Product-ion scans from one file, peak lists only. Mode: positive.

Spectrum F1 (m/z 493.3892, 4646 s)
mz | rel_int
67.0548 | 0.148
71.0854 | 0.235
81.0705 | 0.248
99.0802 | 0.475
123.1168 | 0.143
125.0963 | 0.167
135.1174 | 0.184
237.1842 | 0.145
277.2158 | 0.175
279.2330 | 0.222
291.2309 | 0.151
325.2524 | 0.148
331.2609 | 0.188
343.2632 | 0.685
345.2741 | 0.140
359.2919 | 0.173
361.3091 | 0.159
439.3558 | 0.711
457.3668 | 1.000
475.3769 | 0.925
476.3799 | 0.143
493.3831 | 0.517

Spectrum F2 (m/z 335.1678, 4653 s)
mz | rel_int
137.0046 | 0.027
149.0037 | 0.021
154.9786 | 0.022
155.9862 | 0.027
165.0359 | 0.021
168.9942 | 0.052
170.0027 | 0.023
183.0094 | 0.036
189.0354 | 0.030
215.0514 | 0.031
223.0411 | 0.045
225.0567 | 0.055
237.0571 | 0.158
238.0637 | 0.025
281.0970 | 0.022
283.1125 | 0.073
285.1299 | 0.031
303.2170 | 0.053
329.1183 | 0.032
331.1353 | 0.179
333.1510 | 0.742
335.1666 | 1.000

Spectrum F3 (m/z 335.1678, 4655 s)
mz | rel_int
137.0046 | 0.023
151.0202 | 0.021
154.9784 | 0.023
155.9860 | 0.029
168.9948 | 0.046
170.0020 | 0.022
183.0100 | 0.031
189.0360 | 0.021
197.0259 | 0.023
223.0415 | 0.044
225.0571 | 0.059
237.0564 | 0.164
238.0639 | 0.030
251.0722 | 0.022
281.0988 | 0.024
283.1142 | 0.072
285.1290 | 0.030
303.2166 | 0.054
329.1205 | 0.027
331.1353 | 0.205
333.1509 | 0.686
335.1667 | 1.000

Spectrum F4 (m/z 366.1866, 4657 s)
mz | rel_int
133.9813 | 0.261
141.9704 | 0.565
155.9865 | 0.980
170.0020 | 0.563
184.0178 | 0.253
210.0335 | 0.200
224.0497 | 0.281
225.0574 | 0.190
236.0478 | 0.185
237.0575 | 0.450
238.0649 | 0.600
251.0722 | 0.312
263.0721 | 0.235
275.0721 | 0.345
277.0883 | 1.000
278.0950 | 0.343
289.0876 | 0.188
291.1048 | 0.395
320.1965 | 0.412
330.1275 | 0.209
332.1429 | 0.383
334.1586 | 0.414

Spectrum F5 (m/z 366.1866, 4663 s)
mz | rel_int
133.9810 | 0.575
141.9708 | 0.813
147.9962 | 0.376
155.9869 | 0.964
170.0024 | 0.712
192.0221 | 0.268
210.0334 | 0.422
212.0495 | 0.284
224.0501 | 0.360
225.0565 | 0.326
237.0562 | 0.589
238.0644 | 0.911
251.0732 | 0.363
263.0720 | 0.294
275.0733 | 0.618
277.0880 | 1.000
278.0953 | 0.309
289.0886 | 0.342
291.1043 | 0.646
320.1975 | 0.349
332.1426 | 0.539
334.1586 | 0.722

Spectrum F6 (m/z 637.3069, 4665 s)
mz | rel_int
57.0702 | 0.026
337.0235 | 0.030
393.0858 | 0.039
525.1796 | 0.128
581.2433 | 1.000
582.2457 | 0.105
637.3060 | 0.913

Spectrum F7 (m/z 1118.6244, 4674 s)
mz | rel_int
62.0600 | 0.132
104.1043 | 0.160
341.2937 | 0.138
464.3093 | 0.181
465.1228 | 0.081
482.1633 | 0.063
482.3244 | 1.000
483.1634 | 0.031
483.3257 | 0.055
524.3742 | 0.030
526.3679 | 0.060
733.1064 | 0.099
805.0253 | 0.089
805.5093 | 0.086
859.9429 | 0.051
1053.7106 | 0.028
1056.7206 | 0.110
1064.0221 | 0.031
1072.5752 | 0.059
1109.6528 | 0.052
1110.1245 | 0.068
1110.5577 | 0.028

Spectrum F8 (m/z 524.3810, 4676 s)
mz | rel_int
60.0811 | 0.021
86.0967 | 0.062
104.1077 | 0.968
184.0744 | 1.000
258.1099 | 0.024
341.3048 | 0.021
506.3612 | 0.169

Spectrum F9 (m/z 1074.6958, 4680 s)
mz | rel_int
86.0968 | 0.011
104.1069 | 0.427
105.1100 | 0.012
184.0733 | 0.033
506.3584 | 0.022
524.3703 | 0.337
525.3745 | 0.071
526.3761 | 0.009
627.4684 | 0.016
681.3873 | 0.015
1047.7334 | 0.366
1048.7352 | 0.201
1049.7339 | 0.047
1074.6936 | 1.000

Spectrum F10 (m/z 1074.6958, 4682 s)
mz | rel_int
86.0971 | 0.018
104.1069 | 0.394
105.1100 | 0.009
184.0725 | 0.035
506.3582 | 0.022
507.3585 | 0.009
524.3698 | 0.312
525.3729 | 0.084
526.3778 | 0.011
538.3881 | 0.016
627.4657 | 0.013
628.4731 | 0.009
681.3838 | 0.015
1047.7325 | 0.326
1048.7371 | 0.197
1049.7391 | 0.042
1074.6943 | 1.000

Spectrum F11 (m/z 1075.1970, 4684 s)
mz | rel_int
86.0958 | 0.015
104.1069 | 0.479
105.1100 | 0.018
184.0719 | 0.061
524.3699 | 0.284
525.3728 | 0.102
526.3776 | 0.013
546.3533 | 0.013
578.2885 | 0.014
627.4746 | 0.013
681.3876 | 0.015
813.0134 | 0.010
1047.7313 | 0.166
1048.7360 | 0.224
1049.7374 | 0.070
1075.1938 | 1.000

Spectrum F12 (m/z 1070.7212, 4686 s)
mz | rel_int
86.0950 | 0.010
104.1067 | 0.206
105.1100 | 0.028
487.2794 | 0.016
488.2838 | 0.017
489.2853 | 0.006
524.3696 | 0.076
525.0084 | 0.007
525.3762 | 0.014
538.3823 | 0.008
546.3522 | 0.236
547.3573 | 0.120
548.3586 | 0.020
562.3279 | 0.010
636.0720 | 0.006
742.9172 | 0.010
839.4587 | 0.006
853.9460 | 0.006
944.5096 | 0.007
1024.3278 | 0.014
1047.7202 | 0.006
1070.7169 | 1.000

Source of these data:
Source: Homo sapiens
Acquired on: 6545 Q-TOF LC/MS
This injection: dose: 40 uL injection
Study: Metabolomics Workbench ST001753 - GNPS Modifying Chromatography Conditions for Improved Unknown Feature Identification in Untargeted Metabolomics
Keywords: GNPS
